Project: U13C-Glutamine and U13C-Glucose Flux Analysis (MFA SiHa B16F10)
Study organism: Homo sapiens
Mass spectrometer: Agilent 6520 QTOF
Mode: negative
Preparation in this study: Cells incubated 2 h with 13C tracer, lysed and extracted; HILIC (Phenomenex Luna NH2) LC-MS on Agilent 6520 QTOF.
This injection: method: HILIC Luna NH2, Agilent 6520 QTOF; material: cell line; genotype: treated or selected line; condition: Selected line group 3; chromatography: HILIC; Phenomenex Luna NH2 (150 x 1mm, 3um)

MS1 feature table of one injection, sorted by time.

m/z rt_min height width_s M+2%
659.361 26.99 1.3e3 34 -
235.924 27.01 1.4e3 48 -
339.900 27.01 1.3e3 24 -
150.938 27.01 1.2e3 36 -
581.361 27.02 1.5e3 47 -
489.287 27.02 1.4e3 7 -
685.371 27.02 1.4e3 15 -
682.361 27.02 1.3e3 8 -
685.364 27.04 1.3e3 26 -
157.124 27.06 1.4e3 119 -
715.381 27.06 1.3e3 39 -
608.372 27.06 1.3e3 21 -
623.366 27.06 1.2e3 39 -
717.380 27.06 1.2e3 42 -
645.354 27.06 1.2e3 14 -
416.270 27.07 3.5e3 67 -
345.016 27.07 2.1e3 29 -
116.965 27.09 2.0e3 22 -
193.056 27.09 1.8e3 60 -
701.383 27.09 1.6e3 32 -
476.300 27.09 1.4e3 62 -
607.381 27.11 2.4e3 55 -
643.366 27.11 1.8e3 33 -
673.370 27.11 1.4e3 63 -
291.060 27.14 3.6e3 9 -
432.264 27.14 2.6e3 100 -
735.370 27.14 1.3e3 29 -
617.357 27.14 1.3e3 31 -
427.003 27.16 2.9e3 22 -
483.307 27.16 1.2e3 12 -
635.365 27.16 1.2e3 21 -
500.657 27.16 1.2e3 19 -
349.075 27.17 4.2e3 19 -
236.178 27.17 2.9e3 17 -
461.291 27.17 2.4e3 69 -
699.388 27.17 2.0e3 44 -
345.014 27.17 2.0e3 7 -
473.289 27.17 2.0e3 108 -
519.328 27.17 1.6e3 24 -
418.255 27.17 1.2e3 12 -
349.025 27.19 3.9e3 21 20
475.302 27.19 2.5e3 56 -
494.966 27.19 1.7e3 34 -
463.278 27.19 1.7e3 33 -
444.973 27.19 1.3e3 31 -
477.294 27.19 1.2e3 24 -
253.021 27.21 3.6e3 263 -
304.170 27.21 1.6e3 99 -
645.357 27.21 1.4e3 9 -
350.091 27.21 1.2e3 7 -
609.353 27.21 1.2e3 61 -
408.992 27.22 2.6e3 21 -
199.172 27.22 1.7e3 20 -
380.976 27.22 1.5e3 28 -
483.301 27.22 1.2e3 18 -
213.186 27.22 1.2e3 15 -
194.939 27.24 4.1e3 33 -
447.276 27.24 2.4e3 66 -
448.267 27.24 1.7e3 73 -
430.974 27.24 1.6e3 19 -
515.177 27.24 1.3e3 6 -
491.302 27.24 1.3e3 13 -
434.288 27.24 1.2e3 9 -
449.289 27.26 2.6e3 54 -
195.028 27.26 2.2e3 22 -
295.159 27.26 1.8e3 18 -
146.030 27.26 1.8e3 30 -
94.040 27.26 1.7e3 18 -
323.188 27.26 1.4e3 8 -
435.279 27.26 1.3e3 21 -
494.966 27.26 1.3e3 6 -
330.996 27.27 2.6e3 61 -
176.942 27.27 1.1e3 9 -
514.675 27.29 2.2e3 21 -
417.267 27.29 1.2e3 38 -
462.281 27.29 1.2e3 9 -
228.206 27.31 2.2e3 20 -
705.991 27.31 1.4e3 34 -
176.047 27.32 3.9e3 75 -
325.031 27.32 1.7e3 14 -
735.371 27.32 1.2e3 16 -
418.249 27.34 1.5e3 24 -
439.118 27.34 1.3e3 18 -
287.098 27.36 3.4e3 19 -
261.129 27.36 1.8e3 76 -
433.292 27.37 2.9e3 59 -
404.233 27.37 1.6e3 78 -
254.906 27.37 1.5e3 15 -
423.037 27.37 1.4e3 11 -
281.249 27.37 1.4e3 18 -
94.983 27.37 1.2e3 40 -
255.235 27.39 3.8e3 21 -
459.308 27.39 2.7e3 56 -
390.250 27.39 1.4e3 48 -
291.092 27.39 1.4e3 10 -
363.207 27.39 1.2e3 14 -
491.297 27.39 1.2e3 13 -
255.233 27.41 4.1e3 26 -
174.060 27.41 3.9e3 125 -
168.964 27.41 1.7e3 99 -
